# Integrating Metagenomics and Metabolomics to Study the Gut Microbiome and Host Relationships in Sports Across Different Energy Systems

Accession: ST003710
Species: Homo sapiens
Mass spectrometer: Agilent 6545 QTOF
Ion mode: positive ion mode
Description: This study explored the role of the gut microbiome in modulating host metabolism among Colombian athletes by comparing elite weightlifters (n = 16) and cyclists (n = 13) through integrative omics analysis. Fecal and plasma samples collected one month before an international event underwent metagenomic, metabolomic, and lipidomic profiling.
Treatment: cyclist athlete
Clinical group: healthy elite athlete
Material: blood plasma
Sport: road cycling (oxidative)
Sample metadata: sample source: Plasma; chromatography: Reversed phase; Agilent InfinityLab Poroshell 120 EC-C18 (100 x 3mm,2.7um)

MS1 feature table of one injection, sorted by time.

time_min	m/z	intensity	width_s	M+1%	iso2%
18.25	766.535	1.8e3	12	69	-
18.25	114.949	1.7e3	18	-	-
18.25	135.117	1.5e3	6	-	-
18.25	568.429	1.3e3	16	-	-
18.27	101.949	2.1e3	29	-	-
18.27	133.930	1.8e3	14	-	-
18.27	184.885	1.7e3	10	-	-
18.27	150.112	1.4e3	11	-	-
18.28	71.940	8.1e3	89	-	-
18.28	156.890	2.8e3	13	-	-
18.28	549.416	2.2e3	18	55	-
18.30	96.938	3.8e3	33	-	-
18.30	95.951	2.0e3	27	-	-
18.30	165.055	1.5e3	9	-	-
18.30	141.114	1.4e3	33	-	-
18.33	135.044	4.6e3	39	-	-
18.33	80.940	3.9e3	39	-	-
18.33	99.925	3.0e3	33	-	-
18.33	67.935	2.6e3	44	-	-
18.33	761.641	1.8e3	8	50	-
18.33	756.584	1.4e3	8	-	-
18.35	84.938	3.8e3	27	-	-
18.35	907.436	1.8e3	12	-	-
18.35	73.938	1.7e3	6	-	-
18.37	140.951	2.3e3	27	-	-
18.38	117.935	5.6e3	44	-	-
18.38	909.436	1.5e3	15	54	-
18.40	112.099	3.0e3	20	-	-
18.40	68.943	1.6e3	17	-	-
18.40	883.441	1.5e3	16	59	90
18.42	396.964	1.4e3	10	-	-
18.47	302.019	6.5e3	16	-	-
18.47	346.009	2.7e3	17	-	-
18.47	102.947	2.4e3	39	-	-
18.48	243.006	1.8e3	20	-	-
18.48	71.950	1.7e3	15	-	-
18.50	230.890	1.5e3	27	-	-
18.50	400.936	1.5e3	15	-	-
18.56	101.940	2.3e3	33	-	-
18.56	73.938	2.1e3	8	-	-
18.58	80.993	1.3e3	4	-	-
18.66	72.954	6.3e3	15	-	-
18.73	262.857	1.8e3	29	-	-
18.76	81.948	2.0e3	10	-	-
18.76	71.953	2.0e3	10	-	-
18.83	55.942	1.3e3	14	-	-
18.85	409.789	1.8e3	16	-	-
18.86	406.791	2.5e3	33	-	-
18.86	96.961	2.2e3	34	-	-
18.86	159.854	1.3e3	14	-	-
18.88	312.803	1.6e3	9	-	-
18.89	379.784	1.6e3	8	-	-
18.91	408.787	9.3e3	35	-	-
18.93	99.958	5.6e3	14	-	-
18.93	454.786	3.2e3	34	36	-
18.94	316.796	2.1e3	44	-	-
18.96	105.945	2.4e3	23	-	-
18.96	307.799	1.4e3	50	-	-
18.98	363.789	9.0e3	60	-	-
18.98	451.788	4.2e3	38	-	-
18.99	525.713	2.0e3	25	-	-
19.01	217.860	2.1e3	29	-	-
19.01	74.936	1.7e3	67	-	-
19.01	141.957	1.3e3	17	-	-
19.03	318.791	7.9e3	62	18	10
19.03	88.942	2.3e3	25	-	-
19.03	471.794	2.1e3	28	-	-
19.03	89.959	1.6e3	87	-	-
19.03	364.791	1.5e3	34	-	-
19.04	100.952	4.0e3	10	-	-
19.04	112.956	3.1e3	58	-	-
19.04	480.716	2.1e3	44	-	-
19.04	379.833	1.7e3	38	-	-
19.06	251.810	2.5e3	50	-	-
19.06	87.935	1.4e3	69	-	-
19.08	92.947	1.4e3	13	-	-
19.09	128.951	8.3e3	57	-	-
19.09	597.643	1.3e3	30	-	-
19.11	235.870	4.3e3	56	-	-
19.11	71.948	4.1e3	83	-	-
19.11	100.932	3.1e3	65	-	-
19.11	91.948	2.8e3	23	-	-
19.11	143.859	2.2e3	12	-	-
19.13	69.934	3.4e3	29	-	-
19.13	361.794	2.1e3	50	-	-
19.13	89.950	2.1e3	72	-	-
19.18	97.970	1.3e3	12	-	-
19.19	189.865	1.4e3	20	-	-
19.23	99.935	1.3e3	4	-	-
19.26	121.064	1.3e3	8	-	-
19.29	90.974	2.4e3	31	-	-
19.31	84.938	2.6e3	36	-	-
19.31	424.831	2.1e3	45	-	-
19.31	141.958	1.7e3	4	-	-
19.32	99.967	7.3e3	14	-	-
19.32	294.791	1.5e3	19	-	-
19.32	89.966	1.3e3	52	-	-
19.34	107.950	2.7e3	68	-	-
19.36	90.966	5.8e3	51	-	-
19.36	364.791	1.4e3	24	-	-
19.37	90.957	5.3e3	36	-	-
19.37	144.867	2.3e3	33	-	-
19.37	74.945	2.0e3	17	-	-
19.37	75.974	1.4e3	40	-	-
19.39	87.924	9.0e3	65	-	-
19.41	100.948	4.7e3	56	-	-
19.41	83.941	2.1e3	4	-	-
19.41	202.872	1.9e3	31	-	-
19.41	312.802	1.8e3	50	-	-
19.41	90.903	1.5e3	42	-	-
19.42	118.943	5.2e3	73	-	-
19.42	206.917	3.1e3	36	-	-
19.42	114.948	1.7e3	8	-	-
19.42	97.008	1.6e3	35	-	-
19.44	87.944	2.4e3	49	-	-
19.44	334.836	2.3e3	48	-	-
19.44	81.962	1.6e3	54	-	-
19.44	251.864	1.3e3	22	-	-
19.44	319.794	1.3e3	22	-	-
19.46	88.952	8.4e3	49	-	-
19.46	115.943	4.1e3	18	-	-
19.46	79.942	3.0e3	36	-	-
19.46	111.968	2.4e3	12	-	-
19.46	177.884	1.4e3	23	-	-
19.46	159.875	1.3e3	7	-	-
19.47	97.953	8.3e3	50	-	-
19.47	162.877	4.7e3	32	-	-
19.47	86.937	3.3e3	29	-	-
19.47	244.867	2.3e3	26	-	-
19.47	160.862	1.7e3	10	-	-
19.47	131.974	1.7e3	11	-	-
19.49	172.862	7.5e3	52	10	-
19.49	56.943	5.4e3	47	-	-
19.49	161.870	5.0e3	54	-	-
19.49	509.719	4.4e3	32	-	-
19.49	130.966	4.1e3	34	-	-
19.49	105.945	3.4e3	50	-	-
19.49	180.887	2.0e3	20	-	-
19.49	101.949	1.9e3	30	-	-
19.52	168.925	1.4e3	9	-	-
19.52	170.867	1.4e3	26	-	-
19.54	179.880	6.8e3	57	-	-
19.54	208.883	4.5e3	29	-	-
19.54	103.940	2.8e3	42	-	-
19.54	122.964	2.0e3	21	-	-
19.54	109.944	1.6e3	25	-	-
19.54	113.984	1.5e3	58	-	-
19.54	296.807	1.5e3	63	-	-
19.54	507.723	1.5e3	19	47	-
19.54	125.927	1.5e3	15	-	-
19.54	284.807	1.4e3	19	-	-
19.56	177.864	4.2e3	54	-	-
19.56	74.953	3.0e3	49	-	-
19.56	53.939	1.8e3	28	-	-
19.57	218.867	6.6e3	32	-	-
19.57	197.890	1.9e3	28	-	-
19.59	73.962	3.7e3	77	-	-
19.59	196.883	3.0e3	51	-	-
19.59	188.877	2.2e3	19	-	-
19.60	178.872	3.9e3	49	-	-
19.60	97.932	2.5e3	23	-	-
19.60	480.765	2.1e3	22	-	-
19.60	178.922	2.0e3	33	-	-
19.60	230.890	1.9e3	11	-	-
19.60	247.863	1.5e3	22	-	-
19.62	96.961	2.2e3	4	-	-
19.62	88.968	1.4e3	19	-	-
19.62	88.982	1.3e3	4	-	-
19.64	91.955	4.2e3	68	-	-
19.64	93.956	1.8e3	7	-	-
19.64	435.719	1.4e3	31	-	-
19.65	115.963	1.9e3	17	-	-
19.67	104.947	1.5e3	19	-	-
19.69	195.875	2.0e3	14	-	-
19.69	74.945	1.6e3	22	-	-
19.70	90.957	5.3e3	26	-	-
19.70	98.971	1.3e3	12	-	-
19.70	95.951	1.3e3	12	-	-
19.72	91.948	2.8e3	13	-	-
19.74	96.938	2.1e3	14	-	-
19.74	86.945	1.5e3	45	-	-
19.75	201.865	1.3e3	45	-	-
19.80	90.974	2.1e3	19	-	-
19.80	101.949	1.5e3	35	-	-
19.92	91.948	1.4e3	15	-	-
19.92	167.917	1.4e3	13	-	-
19.97	121.063	1.9e3	22	-	-
20.20	105.946	1.6e3	6	-	-
20.38	170.914	1.7e3	5	-	-
20.40	105.945	1.4e3	50	-	-
20.45	100.948	2.0e3	14	-	-
20.51	80.940	1.6e3	7	-	-
20.59	79.006	1.3e3	14	-	-
20.66	100.950	1.4e3	12	-	-
20.69	90.958	1.8e3	8	-	-
20.69	118.098	1.3e3	27	-	-
20.79	72.946	5.0e3	9	-	-
20.91	122.054	1.5e3	45	-	-
20.91	112.956	1.3e3	9	-	-
20.99	72.946	4.2e3	30	-	-
21.01	119.090	1.5e3	14	-	-
21.09	58.998	1.4e3	11	-	-
21.21	119.090	1.4e3	8	-	-
21.30	73.938	2.1e3	16	-	-
21.37	100.949	1.3e3	6	-	-
21.39	79.006	1.6e3	23	-	-
21.47	71.951	1.4e3	7	-	-
21.49	56.943	1.9e3	9	-	-
21.50	118.098	1.3e3	37	-	-
21.60	179.880	1.5e3	6	-	-
21.65	107.951	1.4e3	7	-	-
21.68	75.974	1.4e3	8	-	-
